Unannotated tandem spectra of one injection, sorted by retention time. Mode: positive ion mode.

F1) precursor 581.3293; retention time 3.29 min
top, 60-100%: 279.1369
high, 25-60%: 261.1661; 309.6933; 327.2180
mid, 5-25%: 70.0663; 195.1144; 197.1049; 213.1404; 214.1318; 247.1690; 280.1398; 295.6956; 310.1938; 358.2200

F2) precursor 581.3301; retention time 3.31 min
top, 60-100%: 279.1366
high, 25-60%: 261.1663; 309.6936; 327.2178
mid, 5-25%: 70.0660; 195.1148; 197.1053; 213.1422; 214.1326; 247.1682; 280.1403; 310.1939; 358.2195; 424.2699

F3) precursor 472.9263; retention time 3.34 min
top, 60-100%: 86.0975; 157.1349
high, 25-60%: 84.0824; 129.1033; 130.0881; 133.0872; 147.1146; 237.1372; 254.1636; 258.1471
mid, 5-25%: 84.0465; 102.0570; 120.0829; 350.2213

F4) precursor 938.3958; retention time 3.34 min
top, 60-100%: 185.1668; 548.2380; 938.3934
high, 25-60%: 213.1625; 433.2070; 661.3195; 808.3915
mid, 5-25%: 86.0977; 175.1212; 304.1642; 549.2380; 832.3201; 889.4047; 889.9080

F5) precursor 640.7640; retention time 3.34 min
top, 60-100%: 136.0770
high, 25-60%: 133.0616; 248.0896
mid, 5-25%: 86.0975; 137.0810; 202.0848; 213.0527; 230.0794; 231.0640; 249.1615; 250.1208; 251.1056; 279.0995; 411.1544

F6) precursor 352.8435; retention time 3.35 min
top, 60-100%: 110.0727
high, 25-60%: 120.0819; 225.1015
mid, 5-25%: 70.0672; 112.0887; 152.0836; 155.0945; 167.0940; 195.0902; 197.1043; 208.0730; 277.1431; 310.1562; 324.1528

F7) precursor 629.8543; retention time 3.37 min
top, 60-100%: 279.1357; 309.6920; 358.2185
high, 25-60%: 261.1644; 295.6943
mid, 5-25%: 195.1136; 280.1372; 310.1942; 311.1838; 358.7202; 406.7441; 407.2443; 490.7898; 544.2803

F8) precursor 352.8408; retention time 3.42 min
top, 60-100%: 110.0720
high, 25-60%: 120.0806
mid, 5-25%: 70.0662; 111.0756; 112.0885; 152.0825; 179.0923; 197.1048; 207.0897; 225.0994; 277.1443; 310.1591
low, 0-5%: 140.0844; 167.0939

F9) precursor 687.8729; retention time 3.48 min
top, 60-100%: 687.8713
mid, 5-25%: 229.1570; 268.1433; 480.2858; 496.7611; 631.3287
low, 0-5%: 70.0653; 286.1781; 383.2307; 434.2378; 481.2882; 497.2610; 618.3184; 631.8340

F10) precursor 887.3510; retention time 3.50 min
top, 60-100%: 316.1892
mid, 5-25%: 86.0972; 157.0983; 185.0932; 219.1354; 244.0953; 311.1737; 317.1926; 339.1687; 403.2210; 425.2097; 453.2123; 582.2557; 697.2829

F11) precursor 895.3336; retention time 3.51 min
top, 60-100%: 316.1888; 846.3439; 846.8454
high, 25-60%: 403.2220; 847.3464; 849.3551; 849.8536; 895.3334
mid, 5-25%: 157.0986; 185.0947; 219.1355; 317.1923; 582.2581; 850.3554

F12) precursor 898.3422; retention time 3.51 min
top, 60-100%: 316.1891; 846.3444; 846.8453; 849.3542; 898.3397
high, 25-60%: 185.0936; 847.3488; 849.8521; 850.3565; 895.3300; 895.8344
mid, 5-25%: 219.1362; 403.2211; 896.3309

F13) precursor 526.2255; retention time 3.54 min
top, 60-100%: 136.0767
mid, 5-25%: 86.0975; 110.0726; 119.0502; 129.1032; 137.0798; 165.0560; 182.0824; 221.0943; 251.1051; 259.1065; 273.0891; 290.1151; 336.1212

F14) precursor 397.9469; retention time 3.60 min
top, 60-100%: 110.0719
mid, 5-25%: 70.0671; 83.0612; 111.0746; 120.0820; 156.0779; 197.1059; 202.1118; 225.0992; 231.1248; 258.0998; 267.1112; 275.1275; 364.1741

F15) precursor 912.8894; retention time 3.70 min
top, 60-100%: 70.0661; 101.0718; 126.0557; 127.0871; 155.0819; 183.1508; 211.1450; 226.1195; 240.0999; 310.2140; 455.1818; 727.3839
high, 25-60%: 727.0516; 774.0021

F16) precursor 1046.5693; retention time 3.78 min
top, 60-100%: 729.3945; 1046.5686
high, 25-60%: 535.2892; 632.3417; 730.3985
mid, 5-25%: 438.2368; 439.2393; 512.2881; 536.2928; 609.3405; 633.3455; 731.4029; 876.4630; 877.4664

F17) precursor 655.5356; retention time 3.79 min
top, 60-100%: 136.0762
mid, 5-25%: 110.0714; 119.0495; 133.0616; 137.0799; 202.1087; 231.0615; 248.0878; 249.1606; 251.1047; 258.0992; 275.1258; 466.2178; 588.2786

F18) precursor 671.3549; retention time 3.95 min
top, 60-100%: 263.1395
mid, 5-25%: 70.0658; 136.0770; 212.1385; 226.1182; 252.1332; 264.1432; 295.1755; 323.1715; 573.7924; 574.2957; 585.3025; 664.8653; 665.3671

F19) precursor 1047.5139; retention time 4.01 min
top, 60-100%: 244.1293
mid, 5-25%: 136.0747; 147.0770; 226.1193; 227.1032; 245.1307; 279.1343; 354.1761; 355.1611; 389.1824; 390.1865; 614.2886; 632.3014; 728.3666

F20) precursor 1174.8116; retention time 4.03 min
top, 60-100%: 548.2302
high, 25-60%: 211.1444; 304.1631; 310.2126; 433.2033; 583.2359; 661.3152; 698.2618; 797.3278; 808.3824; 832.3094; 888.8511; 1043.4539; 1043.9562

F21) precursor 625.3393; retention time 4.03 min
top, 60-100%: 622.0280
mid, 5-25%: 540.0045; 623.0296
low, 0-5%: 120.0804; 393.9700; 415.9710; 455.9866; 475.9921; 477.9897; 541.0106; 558.0157

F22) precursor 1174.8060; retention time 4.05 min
top, 60-100%: 548.2303
high, 25-60%: 211.1442; 304.1619; 310.2122; 433.2039; 455.1771; 661.3147; 699.2473; 808.3819; 832.3076; 888.8496; 1043.4521; 1043.9536; 1044.4575

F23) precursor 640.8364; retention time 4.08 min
top, 60-100%: 263.1385
high, 25-60%: 333.0624
mid, 5-25%: 70.0657; 136.0751; 212.1402; 226.1188; 233.1277; 252.1345; 264.1423; 323.1708; 462.2701; 505.3118; 533.3068; 585.3016

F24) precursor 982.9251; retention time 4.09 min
top, 60-100%: 211.1434; 219.1329; 310.2128; 528.3381
high, 25-60%: 86.0962; 183.1490; 360.1044; 423.2948; 455.1764; 699.2458
mid, 5-25%: 185.1655; 213.1599; 529.3425; 541.2261

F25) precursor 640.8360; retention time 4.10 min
top, 60-100%: 263.1386
mid, 5-25%: 70.0650; 136.0755; 212.1395; 226.1184; 233.1283; 252.1337; 264.1418; 323.1707; 436.2556; 462.2694; 505.3120; 533.3072; 585.2997

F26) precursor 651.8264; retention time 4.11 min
top, 60-100%: 263.1386
high, 25-60%: 136.0755; 233.1282; 570.2942
mid, 5-25%: 70.0658; 212.1394; 261.1230; 264.1429; 323.1698; 505.3120; 533.3026; 570.7983; 585.2969; 607.2839

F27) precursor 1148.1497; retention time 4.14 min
top, 60-100%: 226.1187; 341.1815; 548.2317
high, 25-60%: 211.1436; 304.1619; 310.2129; 433.2021; 455.1787; 661.3160; 698.2599; 699.2466; 808.3823; 1003.4647; 1003.9681

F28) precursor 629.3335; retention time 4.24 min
top, 60-100%: 136.0755
high, 25-60%: 120.0798
mid, 5-25%: 86.0977; 110.0718; 133.0612; 137.0780; 195.1120; 207.1244; 235.1202; 277.1170; 285.1320; 376.1861; 389.2153; 473.2401

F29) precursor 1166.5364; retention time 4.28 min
top, 60-100%: 136.0745; 226.1166; 267.1339; 355.1605; 389.1801; 1082.4868
high, 25-60%: 211.1430; 265.1175; 614.2907; 728.3562; 886.3726; 1074.4827; 1075.4880; 1083.4996

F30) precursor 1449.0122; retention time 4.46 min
top, 60-100%: 729.3900
high, 25-60%: 535.2861; 632.3383; 730.3936
mid, 5-25%: 438.2336; 439.2361; 536.2887; 614.3271; 633.3417; 731.3952; 876.4579; 1258.9977; 1259.3309; 1259.6650

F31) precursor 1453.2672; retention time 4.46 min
top, 60-100%: 729.3905
high, 25-60%: 438.2339; 535.2864; 632.3382; 730.3935
mid, 5-25%: 439.2358; 536.2886; 614.3280; 633.3411; 731.3962; 876.4572; 877.4606; 1259.3301; 1259.6665

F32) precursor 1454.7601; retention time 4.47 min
top, 60-100%: 729.3909
high, 25-60%: 535.2856; 632.3383; 730.3931; 1454.7614
mid, 5-25%: 438.2337; 536.2879; 614.3272; 633.3414; 731.3964; 876.4578; 1258.9935; 1259.3315; 1259.6660

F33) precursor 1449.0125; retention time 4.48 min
top, 60-100%: 729.3909
high, 25-60%: 535.2858; 632.3387; 730.3935
mid, 5-25%: 438.2341; 439.2366; 536.2899; 614.3279; 633.3417; 731.3972; 876.4590; 877.4618; 1258.9969; 1259.3314

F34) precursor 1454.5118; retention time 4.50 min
top, 60-100%: 729.3909
high, 25-60%: 535.2866; 632.3384; 730.3934; 1454.5090
mid, 5-25%: 438.2344; 536.2897; 614.3282; 633.3403; 731.3945; 876.4562; 1259.0007; 1259.3337; 1259.6697

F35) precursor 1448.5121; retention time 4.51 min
top, 60-100%: 729.3914
high, 25-60%: 535.2866; 632.3395; 730.3946
mid, 5-25%: 438.2346; 536.2885; 614.3284; 633.3412; 731.3959; 876.4598; 877.4615; 1258.9956; 1259.3318; 1259.6655

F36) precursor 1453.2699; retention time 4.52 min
top, 60-100%: 729.3913
high, 25-60%: 438.2342; 535.2875; 632.3397; 730.3943
mid, 5-25%: 439.2355; 536.2888; 614.3283; 615.3312; 633.3407; 731.3960; 876.4579; 1259.3308; 1259.6654

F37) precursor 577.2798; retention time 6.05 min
top, 60-100%: 311.1257
mid, 5-25%: 142.9379; 312.1285; 313.1239
low, 0-5%: 329.1361

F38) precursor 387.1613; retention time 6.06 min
top, 60-100%: 136.9216; 154.9321
high, 25-60%: 172.9424; 341.1303
mid, 5-25%: 138.9185; 190.9537; 261.1738; 305.1083; 323.1181; 359.1395; 377.1481
low, 0-5%: 208.9659; 243.1658; 290.8469

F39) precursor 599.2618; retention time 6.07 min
top, 60-100%: 311.1253
mid, 5-25%: 142.9376; 312.1291; 313.1226; 599.2633
low, 0-5%: 329.1351

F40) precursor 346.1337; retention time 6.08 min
top, 60-100%: 136.9211; 154.9318
high, 25-60%: 172.9424
mid, 5-25%: 190.9527; 225.1520; 305.1092; 323.1173; 341.1320
low, 0-5%: 156.9279; 192.8800; 255.2319

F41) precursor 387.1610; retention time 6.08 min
top, 60-100%: 136.9213
high, 25-60%: 154.9324; 172.9431; 341.1289
mid, 5-25%: 190.9518; 192.8789; 261.1741; 305.1112; 306.1107; 323.1161; 359.1398; 377.1531
low, 0-5%: 208.9634; 326.8728

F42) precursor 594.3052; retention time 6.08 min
top, 60-100%: 311.1258
mid, 5-25%: 142.9375; 312.1279
low, 0-5%: 256.8698; 313.1265; 329.1338

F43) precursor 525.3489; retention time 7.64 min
top, 60-100%: 525.3493
mid, 5-25%: 199.1307; 283.2616; 327.2074; 447.2903
low, 0-5%: 284.2712

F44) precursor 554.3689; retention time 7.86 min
top, 60-100%: 554.3697
mid, 5-25%: 299.1935; 551.6288
low, 0-5%: 86.0974; 389.2600; 447.2966

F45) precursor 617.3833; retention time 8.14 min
top, 60-100%: 540.0073; 617.3820
mid, 5-25%: 89.0594; 133.0856; 166.0895; 289.9402; 331.9519; 351.9616; 393.9688; 415.9729; 455.9838; 475.9892; 477.9859; 558.0167

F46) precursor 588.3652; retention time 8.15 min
top, 60-100%: 588.3651
mid, 5-25%: 89.0592; 133.0859; 144.0752; 166.0904; 177.1113; 289.1623; 333.1864
low, 0-5%: 85.1001; 113.1305; 221.1384; 265.1603; 375.1959; 569.3112

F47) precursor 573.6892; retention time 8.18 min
top, 60-100%: 573.6894
mid, 5-25%: 89.0600; 109.1006; 133.0862; 166.0914; 177.1138; 569.3188

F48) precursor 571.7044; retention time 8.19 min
top, 60-100%: 89.0613; 133.0861; 166.0885; 210.1196
high, 25-60%: 144.0792; 177.1095; 221.1347; 289.1602

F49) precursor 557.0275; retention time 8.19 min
top, 60-100%: 133.0856; 177.1127
high, 25-60%: 89.0614; 144.0773; 166.0919; 289.1649; 333.1897; 375.2061; 555.3904
mid, 5-25%: 124.0835; 195.0988; 210.1168

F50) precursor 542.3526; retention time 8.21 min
top, 60-100%: 133.0885; 144.0767; 177.1128; 289.1639
high, 25-60%: 89.0591; 221.1397; 375.2009; 525.2831

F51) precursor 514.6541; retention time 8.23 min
top, 60-100%: 514.6525
mid, 5-25%: 89.0593; 166.0883; 177.1121; 184.0708; 221.1367
low, 0-5%: 133.0845

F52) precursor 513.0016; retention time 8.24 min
top, 60-100%: 133.0850; 511.3633
high, 25-60%: 144.0801

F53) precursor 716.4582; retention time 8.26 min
top, 60-100%: 716.4590
high, 25-60%: 184.0732
low, 0-5%: 89.0598; 133.0859; 144.0766; 166.0898; 177.1120; 185.0753; 188.1028; 221.1397; 282.2770; 289.1622; 333.1856; 339.2885

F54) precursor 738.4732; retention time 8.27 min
top, 60-100%: 184.0729; 738.4697
mid, 5-25%: 144.0777; 185.0777; 282.2786; 599.5015; 600.5037
low, 0-5%: 89.0605; 133.0857; 177.1102; 263.2364; 306.2799; 361.2694; 735.5175

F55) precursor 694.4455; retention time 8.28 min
top, 60-100%: 694.4454
low, 0-5%: 89.0607; 133.0857; 144.0767; 166.0905; 177.1124; 188.1030; 221.1393; 232.1309; 289.1615; 333.1915; 633.5092; 634.5109; 657.3607

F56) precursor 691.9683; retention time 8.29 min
top, 60-100%: 89.0602; 133.0854; 177.1127
high, 25-60%: 144.0787; 166.0893; 633.5078
mid, 5-25%: 117.0929; 155.0982; 184.0712; 221.1388; 282.2753; 289.1613; 333.1865; 634.5122

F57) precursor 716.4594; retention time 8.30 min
top, 60-100%: 184.0730
mid, 5-25%: 282.2786; 339.2898; 716.4573
low, 0-5%: 185.0779; 310.3105; 573.4856

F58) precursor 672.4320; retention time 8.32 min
top, 60-100%: 672.4333
low, 0-5%: 89.0611; 133.0849; 134.0894; 144.0774; 166.0916; 177.1117; 184.0735; 221.1398; 289.1642; 411.3530; 464.2584; 535.4745; 633.5013

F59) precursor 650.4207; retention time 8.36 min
top, 60-100%: 650.4193
high, 25-60%: 647.4679
mid, 5-25%: 648.4726
low, 0-5%: 133.0861; 177.1132; 237.1051; 301.2065; 313.1689; 331.1775; 584.3775; 584.8896

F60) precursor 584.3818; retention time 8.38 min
top, 60-100%: 584.3812
low, 0-5%: 89.0597; 90.0641; 133.0849; 144.0767; 166.0891; 177.1122; 188.1018; 221.1357; 289.1602; 333.1904; 569.3276

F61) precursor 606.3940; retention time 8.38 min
top, 60-100%: 606.3927
high, 25-60%: 603.4446
mid, 5-25%: 604.4415
low, 0-5%: 97.0999; 133.0862; 144.0747; 155.0976; 184.0730

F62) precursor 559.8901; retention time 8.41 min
top, 60-100%: 133.0853
high, 25-60%: 89.0597; 166.0900; 177.1111
mid, 5-25%: 184.0675; 224.0620; 225.0548; 269.0020; 283.0501; 289.1581; 301.0547; 357.0639; 358.0730; 359.0682

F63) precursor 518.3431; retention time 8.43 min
top, 60-100%: 518.3422
low, 0-5%: 89.0609; 133.0857; 166.0888; 177.1112; 188.1025; 289.1622; 331.1800; 333.1884; 419.2214; 481.2609; 515.3887; 516.3416; 516.3947

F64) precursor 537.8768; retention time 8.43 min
top, 60-100%: 133.0857; 184.0721
high, 25-60%: 267.0008; 285.0101; 355.0705; 356.0641; 366.3674

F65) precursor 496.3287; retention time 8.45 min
top, 60-100%: 496.3297
mid, 5-25%: 133.0866
low, 0-5%: 71.0833; 89.0586; 144.0752; 177.1102; 221.1397; 289.1576; 295.1440; 481.2665

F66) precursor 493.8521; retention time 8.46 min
top, 60-100%: 89.0622; 133.0835; 177.1116; 481.2601; 491.4047
high, 25-60%: 289.1634; 333.1910

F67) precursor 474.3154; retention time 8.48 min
top, 60-100%: 474.3155
mid, 5-25%: 177.1113; 471.2687

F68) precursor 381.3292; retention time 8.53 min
top, 60-100%: 184.0730
mid, 5-25%: 81.0693; 95.0841; 125.0004; 236.2375
low, 0-5%: 83.0860; 121.0983; 185.0769

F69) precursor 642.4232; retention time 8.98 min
top, 60-100%: 642.4220
low, 0-5%: 95.0848; 133.0865; 144.0779; 171.0127; 221.1408; 333.1917; 383.3152

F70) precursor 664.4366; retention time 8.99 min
top, 60-100%: 523.4705
high, 25-60%: 524.4795; 664.4327
mid, 5-25%: 211.2061; 254.2481; 264.2653; 311.2973; 312.2926; 525.4738; 661.4976; 661.5319
low, 0-5%: 138.0519; 239.2347

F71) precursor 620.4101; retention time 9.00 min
top, 60-100%: 620.4105
high, 25-60%: 540.0038
mid, 5-25%: 413.9778; 475.9912; 477.9896; 558.0211
low, 0-5%: 89.0609; 287.9478; 331.9574; 393.9698; 415.9725; 455.9848; 541.0089; 617.4794

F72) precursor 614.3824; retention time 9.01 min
top, 60-100%: 138.0547; 264.2696
mid, 5-25%: 126.0566; 144.0648; 168.0656; 186.0775; 204.0884; 252.2687; 265.2699; 282.2793; 502.4966; 520.5093; 521.5160
low, 0-5%: 266.2739

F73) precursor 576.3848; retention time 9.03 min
top, 60-100%: 576.3845
low, 0-5%: 89.0587; 109.1007; 133.0859; 144.0784; 177.1125; 221.1356; 377.2253; 515.4838; 525.2889; 555.4410; 569.3123; 573.3887; 573.4517

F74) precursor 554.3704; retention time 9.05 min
top, 60-100%: 554.3699
high, 25-60%: 551.6335
mid, 5-25%: 550.6281; 552.6342
low, 0-5%: 133.0862; 144.0775; 177.1125; 283.2617; 298.3438; 333.1789; 355.0711; 551.3892; 551.5019; 552.5853

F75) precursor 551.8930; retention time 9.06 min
top, 60-100%: 144.0778; 298.3469
high, 25-60%: 89.0616; 133.0831; 134.0905; 166.0883; 184.0786; 223.0626; 299.3472; 333.1903; 377.2205; 549.4685

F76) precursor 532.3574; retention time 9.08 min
top, 60-100%: 532.3575
low, 0-5%: 89.0600; 144.0757; 177.1104; 282.2832; 473.3980; 525.2943; 529.4162

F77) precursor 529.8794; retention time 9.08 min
top, 60-100%: 89.0592; 133.0849
high, 25-60%: 175.0059; 177.1095; 184.8897; 526.5175; 527.4090

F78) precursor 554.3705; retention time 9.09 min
top, 60-100%: 551.6301
mid, 5-25%: 550.6270; 552.6394; 554.3726
low, 0-5%: 123.0781; 223.0611; 298.3557; 551.5787

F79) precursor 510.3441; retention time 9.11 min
top, 60-100%: 510.3438
mid, 5-25%: 256.2627; 283.2622
low, 0-5%: 333.1996

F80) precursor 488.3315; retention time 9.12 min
top, 60-100%: 488.3327
mid, 5-25%: 133.0842; 184.8897

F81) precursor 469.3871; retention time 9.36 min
top, 60-100%: 469.3865
low, 0-5%: 184.0751; 467.2899

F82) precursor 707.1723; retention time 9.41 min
top, 60-100%: 707.1665
high, 25-60%: 184.0733
mid, 5-25%: 223.0640; 299.0624; 355.0691; 356.0693; 357.0677; 358.0679; 361.0273; 373.0964
low, 0-5%: 224.0641; 285.0083; 301.0612; 431.0869

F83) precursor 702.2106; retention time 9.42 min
top, 60-100%: 355.0695
high, 25-60%: 184.0734; 223.0634; 281.0505; 285.0103; 299.0613; 356.0693; 359.0275; 371.1006
mid, 5-25%: 225.0428; 300.0613; 341.0161; 357.0675; 429.0869

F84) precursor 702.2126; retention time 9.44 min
top, 60-100%: 184.0734; 355.0695
high, 25-60%: 223.0631; 359.0288
mid, 5-25%: 225.0424; 281.0518; 285.0071; 299.0612; 341.0184; 356.0699; 357.0659; 371.1011; 429.0872; 563.5388

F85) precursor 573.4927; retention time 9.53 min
top, 60-100%: 573.4949
mid, 5-25%: 571.4701
low, 0-5%: 236.2456; 264.2686; 515.4449

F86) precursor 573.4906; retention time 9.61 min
top, 60-100%: 573.4939
mid, 5-25%: 515.4357; 571.4656

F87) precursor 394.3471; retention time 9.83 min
top, 60-100%: 394.3470
mid, 5-25%: 134.0978; 184.0761
low, 0-5%: 262.2550; 323.2521; 340.3639

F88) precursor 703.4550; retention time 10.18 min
top, 60-100%: 703.4540
mid, 5-25%: 184.0736; 563.5369; 701.5679
low, 0-5%: 95.0848; 339.2914; 355.0711; 603.5311; 605.5516; 641.5609; 700.4173; 700.5900; 701.3860; 701.4337

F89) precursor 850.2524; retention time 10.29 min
top, 60-100%: 355.0696
high, 25-60%: 299.0608; 356.0702; 359.0276; 371.0997; 429.0894
mid, 5-25%: 223.0642; 281.0507; 285.0096; 297.0834; 341.0172; 357.0666; 372.1020; 430.0886

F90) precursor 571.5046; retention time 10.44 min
top, 60-100%: 571.5065
mid, 5-25%: 137.0594; 197.0782; 223.0981; 311.3023; 568.4522; 569.2921; 569.3162; 569.4836

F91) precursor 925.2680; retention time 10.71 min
top, 60-100%: 355.0704
high, 25-60%: 356.0696; 359.0291; 371.1002
mid, 5-25%: 223.0630; 281.0500; 299.0635; 341.0177; 357.0674; 360.0285; 372.0992; 429.0856; 431.0891; 445.1192

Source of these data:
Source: Homo sapiens
Mass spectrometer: maXis
Sample: extract: methanol; material: saliva; time: time point 3
Study: SEED - Saliva Metabolomics
